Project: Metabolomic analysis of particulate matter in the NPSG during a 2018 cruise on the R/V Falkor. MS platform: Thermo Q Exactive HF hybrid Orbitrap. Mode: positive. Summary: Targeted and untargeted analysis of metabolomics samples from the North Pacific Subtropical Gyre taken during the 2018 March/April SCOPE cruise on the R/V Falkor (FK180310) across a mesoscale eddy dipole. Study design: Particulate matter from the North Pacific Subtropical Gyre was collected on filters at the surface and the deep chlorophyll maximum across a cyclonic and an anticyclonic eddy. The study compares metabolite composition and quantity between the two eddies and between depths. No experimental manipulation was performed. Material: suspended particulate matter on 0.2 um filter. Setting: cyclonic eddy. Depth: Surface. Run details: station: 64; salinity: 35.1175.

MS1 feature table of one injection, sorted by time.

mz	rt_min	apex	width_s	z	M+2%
161.096	9.73	5.4e4	35	-	-
251.985	9.73	5.3e4	10	-	-
167.143	9.73	5.2e4	12	-	-
269.175	9.73	5.1e4	9	-	-
136.076	9.73	4.4e4	17	-	-
190.108	9.75	3.4e5	21	-	-
156.077	9.75	3.1e5	17	-	-
201.039	9.75	2.1e5	190	-	-
231.983	9.75	1.9e5	42	-	-
167.067	9.75	1.6e5	202	-	-
238.988	9.75	1.2e5	44	-	-
153.055	9.75	1.2e5	268	-	-
284.988	9.75	7.0e4	19	-	-
275.124	9.75	6.8e4	10	-	-
233.981	9.75	6.2e4	25	-	-
218.103	9.75	5.8e4	74	-	-
243.017	9.75	5.3e4	8	-	-
111.069	9.76	3.2e5	18	-	-
165.051	9.76	2.3e5	171	-	-
314.998	9.76	2.3e5	188	-	-
230.045	9.76	2.1e5	15	-	-
195.138	9.76	1.5e5	396	-	-
220.118	9.76	1.5e5	29	-	-
160.013	9.76	1.4e5	197	-	-
218.139	9.76	1.3e5	37	-	-
146.081	9.76	1.3e5	99	-	-
138.028	9.76	1.3e5	199	-	-
396.971	9.76	1.3e5	19	-	-
185.026	9.76	1.1e5	39	-	-
274.165	9.76	1.0e5	268	-	-
437.997	9.76	9.5e4	38	-	-
95.050	9.76	8.5e4	34	-	-
294.155	9.76	6.5e4	27	-	-
189.076	9.76	6.3e4	68	-	-
394.244	9.76	6.3e4	4	-	-
280.139	9.76	5.5e4	14	-	-
134.081	9.76	4.8e4	7	-	-
398.968	9.76	4.8e4	9	-	-
179.143	9.76	4.7e4	7	-	-
165.128	9.76	4.6e4	23	-	-
